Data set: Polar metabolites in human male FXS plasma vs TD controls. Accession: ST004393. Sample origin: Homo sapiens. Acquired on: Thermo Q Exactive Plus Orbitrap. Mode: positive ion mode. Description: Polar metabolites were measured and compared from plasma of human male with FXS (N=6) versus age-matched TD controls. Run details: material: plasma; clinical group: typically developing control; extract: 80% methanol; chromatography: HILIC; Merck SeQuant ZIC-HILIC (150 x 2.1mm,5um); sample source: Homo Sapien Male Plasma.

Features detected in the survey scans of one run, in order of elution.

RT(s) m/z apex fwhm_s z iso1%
405 280.186 1.5e5 30 - -
405 245.149 1.3e5 44 - -
405 126.091 1.2e5 40 - -
405 201.160 1.2e5 9 - -
405 216.123 9.5e4 43 - -
405 248.233 9.3e4 20 - -
405 242.158 8.5e4 13 - -
405 151.061 8.5e4 26 - -
405 201.087 8.2e4 9 - -
405 96.069 8.1e4 11 - -
405 222.123 7.7e4 63 - -
405 162.091 7.4e4 11 - -
405 310.114 6.3e4 11 - -
405 200.237 6.0e4 9 - -
406 116.077 2.7e5 14 - -
406 121.065 2.6e5 19 - -
406 211.105 2.0e5 10 - -
406 158.092 1.8e5 13 - -
406 132.149 1.6e5 73 - -
406 189.160 1.1e5 51 - -
406 111.044 9.5e4 26 - -
406 141.051 9.1e4 69 - -
406 115.050 9.0e4 14 - -
406 253.147 8.7e4 53 - -
408 118.065 3.2e5 11 - -
408 116.062 2.8e5 16 - -
408 116.032 1.9e5 9 - -
408 216.084 9.8e4 16 - -
408 260.058 9.4e4 9 - -
408 188.139 7.7e4 27 - -
408 157.170 7.3e4 11 - -
408 164.070 6.7e4 17 - -
408 116.143 6.2e4 14 - -
408 208.097 6.0e4 11 - -
408 202.155 5.8e4 11 - -
409 172.133 4.4e5 16 1 14
409 95.049 3.3e5 13 - -
409 99.092 2.9e5 74 - -
409 302.159 2.2e5 13 - -
409 152.071 1.7e5 24 - -
409 132.121 1.4e5 76 - -
409 148.087 1.0e5 66 - -
409 246.112 9.8e4 14 - -
409 146.129 8.8e4 17 - -
409 186.160 7.8e4 27 - -
411 288.155 1.8e5 10 - -
411 264.191 1.3e5 62 - -
411 118.134 1.1e5 49 - -
411 381.079 1.0e5 20 - -
411 223.144 9.6e4 16 - -
411 105.074 8.2e4 10 - -
411 200.139 6.1e4 20 - -
412 124.041 8.6e4 10 - -
412 223.107 7.1e4 21 - -
414 271.077 1.5e5 13 - -
414 208.133 1.2e5 34 - -
414 114.078 8.4e4 11 - -
415 211.107 9.7e4 9 - -
415 133.076 8.3e4 19 - -
415 208.108 7.9e4 69 - -
416 179.154 4.1e5 21 - -
416 156.113 1.9e5 79 - -
416 191.081 1.3e5 19 - -
416 206.102 7.9e4 10 - -
416 175.086 7.8e4 13 - -
418 128.118 5.0e5 63 - -
418 161.165 2.0e5 73 - -
418 134.081 1.9e5 69 - -
418 137.059 1.6e5 77 - -
418 294.202 1.6e5 39 - -
418 222.112 1.6e5 21 - -
418 84.045 1.4e5 73 - -
418 284.196 8.9e4 16 - -
418 130.050 8.6e4 10 - -
419 85.076 3.2e5 150 - -
419 219.097 2.7e5 11 - -
419 164.067 2.3e5 60 - -
419 142.097 2.3e5 43 - -
419 128.953 1.6e5 10 - -
419 149.128 1.4e5 17 - -
419 119.086 9.7e4 13 - -
419 279.100 8.2e4 9 - -
421 114.091 4.6e5 194 - -
421 97.992 4.0e5 90 - -
421 210.196 2.3e5 36 - -
421 125.038 1.2e5 48 - -
421 142.105 1.1e5 7 - -
422 83.061 3.8e5 27 - -
422 167.154 2.9e5 56 - -
424 102.128 4.8e5 291 - -
424 290.159 3.3e5 20 - -
424 136.087 1.8e5 24 - -
425 212.999 4.0e5 20 - -
425 279.191 1.6e5 16 - -
425 403.009 1.6e5 11 - -
426 323.217 3.6e5 9 - -
426 153.102 3.0e5 18 - -
428 85.029 3.6e5 16 - -
428 161.113 2.1e5 14 - -
429 173.092 3.5e5 16 - -
429 263.123 2.5e5 24 - -
429 273.058 1.5e5 13 - -
429 131.162 1.2e5 50 - -
431 165.120 4.6e5 16 - -
431 147.022 1.9e5 11 - -
431 87.044 1.9e5 21 - -
431 400.059 1.8e5 10 - -
431 118.123 1.1e5 10 - -
432 122.071 1.5e5 21 - -
435 247.128 2.0e5 11 - -
435 156.042 1.8e5 10 - -
435 112.076 1.8e5 16 - -
435 96.064 9.0e4 17 - -
435 365.173 8.4e4 6 - -
435 112.039 6.7e4 30 - -
436 416.373 1.8e5 18 - -
436 145.105 1.5e5 18 - -
436 144.138 1.3e5 33 - -
436 334.185 1.1e5 9 - -
436 253.147 9.8e4 37 - -
436 71.061 7.2e4 13 - -
436 124.112 5.8e4 7 - -
438 301.139 2.6e5 11 - -
438 284.196 2.1e5 20 - -
438 428.275 1.9e5 16 - -
438 313.175 8.0e4 24 - -
439 169.097 2.0e5 54 - -
439 299.002 1.5e5 19 - -
439 277.199 1.4e5 44 - -
439 212.082 1.2e5 21 - -
439 339.264 6.5e4 9 - -
439 97.040 5.1e4 11 - -
439 128.090 4.8e4 13 - -
441 127.050 1.6e5 14 - -
441 196.060 1.4e5 11 - -
441 118.090 1.3e5 10 - -
441 222.112 1.1e5 29 - -
441 264.191 8.3e4 16 - -
441 142.086 8.2e4 38 - -
441 226.107 6.4e4 17 - -
441 169.072 5.7e4 13 - -
442 297.005 3.0e5 17 - -
442 219.097 1.6e5 27 - -
442 105.045 1.2e5 19 - -
442 143.118 1.0e5 31 - -
442 152.070 1.0e5 44 - -
442 126.895 9.2e4 9 - -
442 126.066 8.5e4 11 - -
442 124.897 8.0e4 6 - -
442 228.134 6.5e4 11 - -
442 129.139 5.2e4 7 - -
442 202.155 4.6e4 10 - -
443 332.982 2.9e5 11 - -
443 185.056 2.3e5 10 - -
443 334.979 2.2e5 16 - -
443 212.086 2.2e5 16 - -
443 99.056 1.2e5 47 - -
443 318.988 1.1e5 9 - -
443 333.168 1.0e5 21 - -
443 257.074 9.8e4 14 - -
443 182.033 8.0e4 20 - -
443 141.006 7.5e4 21 - -
443 185.165 7.5e4 27 - -
443 217.118 6.3e4 19 - -
443 313.069 6.0e4 13 - -
443 170.064 5.7e4 13 - -
443 215.157 5.7e4 19 - -
445 137.065 4.6e5 46 - -
445 141.066 1.6e5 61 - -
445 758.568 1.2e5 29 - -
445 187.144 1.1e5 34 - -
445 154.086 9.0e4 40 - -
445 383.217 8.1e4 23 - -
445 240.142 7.9e4 20 - -
445 270.148 7.5e4 11 - -
445 257.113 5.3e4 10 - -
445 101.060 5.2e4 17 - -
446 203.139 3.9e5 16 - -
446 168.076 3.2e5 11 - -
446 101.108 2.6e5 58 - -
446 213.094 2.1e5 20 - -
446 236.089 1.4e5 13 - -
446 336.977 1.2e5 16 - -
446 175.086 6.7e4 10 - -
446 119.060 5.8e4 20 - -
446 161.128 5.4e4 10 - -
446 182.085 5.0e4 7 - -
448 217.082 3.3e5 13 - -
448 160.060 2.6e5 14 - -
448 153.066 1.7e5 36 - -
448 171.076 9.5e4 33 - -
448 192.138 8.4e4 21 - -
448 118.065 8.4e4 41 - -
448 200.007 7.3e4 19 - -
448 180.129 7.2e4 20 - -
448 192.087 6.2e4 14 - -
448 242.113 6.2e4 9 - -
448 87.056 5.5e4 19 - -
449 342.044 8.5e4 6 - -
449 257.061 8.4e4 21 - -
451 156.984 3.8e5 17 - -
451 338.050 3.0e5 9 - -
451 91.055 2.8e5 20 - -
451 715.063 2.4e5 9 - -
451 713.066 2.3e5 9 - -
451 446.053 2.2e5 7 - -
451 711.069 2.2e5 10 - -
451 340.047 1.9e5 9 - -
451 444.056 1.8e5 9 - -
451 222.116 1.7e5 33 - -
451 179.040 1.5e5 7 - -
451 336.053 1.4e5 9 - -
451 189.087 1.4e5 19 - -
451 177.043 1.3e5 10 - -
451 497.059 1.3e5 6 - -
451 717.060 1.2e5 9 - -
451 448.050 1.2e5 7 - -
451 119.049 1.1e5 17 - -
451 391.053 1.1e5 7 - -
451 285.047 1.0e5 7 - -
451 151.061 9.8e4 26 - -
451 709.071 9.2e4 9 - -
451 283.050 7.9e4 6 - -
451 128.143 7.1e4 16 - -
451 188.092 7.0e4 19 - -
451 161.096 6.2e4 11 - -
452 501.053 1.7e5 7 - -
452 499.056 1.6e5 10 - -
452 183.086 1.2e5 6 - -
452 204.087 1.0e5 34 - -
452 165.076 9.4e4 6 - -
452 287.044 9.2e4 6 - -
452 215.102 7.7e4 23 - -
452 147.065 7.2e4 7 - -
453 274.091 1.9e5 14 - -
453 138.055 1.2e5 37 - -
453 147.076 1.0e5 27 - -
453 170.096 7.7e4 24 - -
453 184.073 6.1e4 13 - -
453 165.054 5.5e4 19 - -
453 201.160 5.1e4 11 - -
455 239.139 5.0e5 31 - -
455 282.118 3.7e5 11 - -
455 188.103 3.2e5 14 - -
455 214.098 2.8e5 21 - -
455 137.046 2.8e5 23 - -
455 212.084 2.6e5 19 - -
455 248.113 2.5e5 11 - -
455 198.010 2.4e5 17 - -
455 112.051 1.2e5 39 - -
455 128.082 1.2e5 17 - -
455 158.981 1.1e5 16 - -
455 164.092 1.1e5 50 - -
455 140.126 8.9e4 31 - -
455 216.086 8.6e4 10 - -
455 365.207 7.4e4 30 - -
455 157.061 7.3e4 13 - -
455 176.128 7.2e4 21 - -
455 270.109 7.2e4 24 - -
455 122.077 5.3e4 11 - -
455 200.092 5.3e4 9 - -
456 98.072 2.0e5 44 - -
456 234.097 1.8e5 11 - -
456 167.081 1.6e5 70 - -
456 80.948 1.4e5 26 - -
456 212.109 1.2e5 16 - -
456 348.070 9.3e4 13 - -
456 152.057 9.3e4 20 - -
456 479.191 6.9e4 10 - -
456 195.076 6.6e4 9 - -
458 351.158 1.4e5 11 - -
458 170.081 9.2e4 27 - -
458 213.159 7.4e4 26 - -
458 154.050 4.8e4 14 - -
459 150.077 2.7e5 43 - -
459 137.059 1.8e5 30 - -
459 205.118 1.7e5 16 - -
459 247.140 1.3e5 9 - -
459 101.071 9.4e4 36 - -
459 292.035 8.0e4 7 - -
461 118.091 1.2e5 13 - -
461 310.114 1.1e5 24 - -
461 177.087 9.7e4 9 - -
461 221.113 9.7e4 7 - -
461 72.045 9.1e4 23 - -
461 280.043 8.7e4 7 - -
461 703.573 8.0e4 33 - -
461 126.066 7.1e4 13 - -
461 115.050 6.0e4 24 - -
461 222.097 5.5e4 10 - -
462 187.108 2.3e5 61 - -
462 286.139 1.7e5 14 - -
462 428.275 1.5e5 14 - -
462 296.020 1.4e5 26 - -
462 120.102 1.3e5 77 - -
462 316.190 1.2e5 13 - -
462 209.092 9.3e4 16 - -
462 168.149 9.3e4 33 - -
462 520.508 9.2e4 14 - -
462 141.051 8.7e4 20 - -
462 225.123 6.0e4 21 - -
463 176.118 2.8e5 51 - -
463 172.116 2.4e5 78 - -
463 183.113 2.3e5 27 - -
463 227.064 2.0e5 10 - -
463 133.097 2.0e5 133 - -
463 228.134 1.0e5 16 - -
463 142.050 7.3e4 30 - -
465 158.129 4.4e5 43 - -
465 170.129 3.2e5 53 - -
465 151.086 2.8e5 34 - -
465 267.155 2.0e5 37 - -
465 166.134 1.7e5 47 - -
465 204.179 1.4e5 48 - -
465 184.144 1.3e5 26 - -
465 416.373 1.2e5 23 - -
465 230.121 1.0e5 17 - -
465 200.058 9.6e4 6 - -
465 250.111 9.3e4 13 - -
465 184.108 8.8e4 31 - -
465 205.097 6.1e4 33 - -
466 99.092 2.2e5 80 - -
466 166.086 2.2e5 34 - -
466 157.133 1.9e5 83 - -
466 198.043 1.4e5 11 - -
466 163.086 1.1e5 36 - -
466 266.171 1.1e5 19 - -
466 77.071 9.6e4 9 - -
466 332.095 7.4e4 9 - -
468 234.054 1.3e5 11 - -
468 199.056 1.2e5 13 - -
468 158.030 9.8e4 13 - -
468 106.100 9.5e4 10 - -
469 318.129 5.0e5 13 - -
469 139.050 1.6e5 44 - -
469 200.040 1.6e5 10 - -
469 151.097 1.1e5 30 - -
469 132.121 9.5e4 54 - -
471 82.053 3.2e5 13 - -
471 194.033 2.6e5 10 - -
471 182.092 2.6e5 17 - -
471 201.123 2.4e5 64 - -
471 161.093 2.3e5 16 - -
471 155.081 2.2e5 53 - -
471 197.128 2.2e5 48 - -
471 168.113 1.9e5 34 - -
471 223.165 1.8e5 47 - -
471 182.129 1.8e5 68 - -
471 152.082 1.7e5 21 - -
471 136.087 1.7e5 23 - -
471 191.081 1.4e5 58 - -
471 196.108 1.4e5 24 - -
471 339.373 1.2e5 24 - -
471 367.164 1.2e5 11 - -
471 159.091 1.1e5 14 - -
471 338.075 1.0e5 7 - -
471 200.067 9.7e4 6 - -
471 186.076 8.3e4 17 - -
471 174.102 7.8e4 19 - -
472 190.097 4.0e5 11 - -
472 134.071 3.9e5 10 - -
472 264.191 3.4e5 38 - -
472 198.087 3.3e5 14 - -
472 154.097 3.3e5 24 - -
472 184.079 2.7e5 11 - -
472 165.102 2.6e5 7 - -
472 202.107 1.7e5 16 - -
472 180.138 1.7e5 68 - -
472 274.139 1.6e5 24 - -
472 118.134 1.4e5 38 - -
472 119.118 1.4e5 23 - -
472 256.129 1.4e5 17 - -
472 249.144 1.3e5 54 - -
472 128.090 1.2e5 38 - -
472 248.233 1.2e5 46 - -
472 277.062 1.0e5 23 - -
472 184.097 9.5e4 7 - -
472 150.103 9.0e4 24 - -
472 278.248 8.5e4 17 - -
473 148.087 3.0e5 16 - -
473 255.155 2.7e5 34 - -
473 210.196 1.8e5 57 - -
473 116.072 1.7e5 9 - -
473 222.181 1.5e5 40 - -
473 156.097 1.3e5 10 - -
473 189.113 1.3e5 20 - -
473 160.181 1.2e5 21 - -
475 81.045 4.6e5 21 - -
475 146.980 2.1e5 40 - -
475 179.154 1.1e5 23 - -
475 214.126 1.1e5 19 - -
475 167.118 1.1e5 30 - -
475 160.097 9.1e4 31 - -
476 225.144 2.7e5 28 - -
476 247.106 2.4e5 23 - -
476 181.028 2.3e5 28 - -
476 239.160 1.6e5 41 - -
476 98.060 1.3e5 67 - -
476 405.199 1.0e5 7 - -
476 112.112 1.0e5 40 - -
